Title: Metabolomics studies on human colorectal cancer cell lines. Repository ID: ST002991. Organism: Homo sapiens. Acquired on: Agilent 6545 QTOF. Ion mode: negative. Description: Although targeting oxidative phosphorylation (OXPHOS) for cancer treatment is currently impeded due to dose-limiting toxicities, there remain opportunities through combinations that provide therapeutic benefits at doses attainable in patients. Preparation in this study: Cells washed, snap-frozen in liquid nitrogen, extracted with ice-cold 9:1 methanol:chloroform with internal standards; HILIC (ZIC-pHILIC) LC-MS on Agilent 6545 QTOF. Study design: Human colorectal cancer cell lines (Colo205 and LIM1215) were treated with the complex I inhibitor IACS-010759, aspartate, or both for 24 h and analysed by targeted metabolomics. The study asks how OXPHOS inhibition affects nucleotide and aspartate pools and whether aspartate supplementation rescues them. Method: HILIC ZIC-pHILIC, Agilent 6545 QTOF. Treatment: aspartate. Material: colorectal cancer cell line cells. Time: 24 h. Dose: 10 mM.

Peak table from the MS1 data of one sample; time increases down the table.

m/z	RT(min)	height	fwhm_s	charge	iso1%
236.861	20.60	9.7e3	62	-	-
154.915	20.60	6.8e3	65	-	-
72.970	20.60	5.6e3	60	-	-
116.973	20.60	5.2e3	64	-	-
292.847	20.60	2.5e3	31	-	-
72.980	20.61	2.8e3	74	-	-
1047.906	20.62	5.1e3	240	-	-
374.773	20.66	4.3e3	45	-	-
173.025	20.67	4.2e3	21	-	-
129.033	20.68	6.6e3	19	-	-
173.008	20.69	9.0e3	21	-	-
236.879	20.69	4.7e3	64	-	-
147.029	20.70	2.5e3	15	-	-
138.941	20.72	8.2e3	133	-	-
276.853	20.72	6.3e3	87	-	-
160.965	20.73	8.5e3	64	-	-
417.094	20.74	3.8e3	20	-	-
237.142	20.74	3.4e3	30	-	-
193.024	20.74	2.9e3	16	-	-
87.009	20.75	8.2e3	18	-	-
87.020	20.75	4.7e3	18	-	-
111.021	20.76	9.8e3	21	1	12
192.023	20.76	8.2e3	19	-	-
292.827	20.78	4.1e3	56	-	-
352.097	20.79	2.4e3	3	-	-
562.899	20.81	2.4e3	11	-	-
134.916	20.82	3.3e3	14	-	-
78.978	20.88	2.7e3	20	-	-
444.996	20.91	2.4e3	10	-	-
231.005	20.93	2.7e3	61	-	-
352.097	20.99	3.5e3	14	-	-
414.766	21.01	4.1e3	61	-	-
242.980	21.01	2.4e3	43	-	-
394.998	21.17	2.4e3	11	-	-
236.881	21.19	3.6e3	8	-	-
326.030	21.20	2.4e3	10	-	-
337.926	21.23	3.5e3	27	-	-
382.817	21.23	2.4e3	45	-	-
78.977	21.24	2.7e3	14	-	-
302.928	21.24	2.4e3	60	-	-
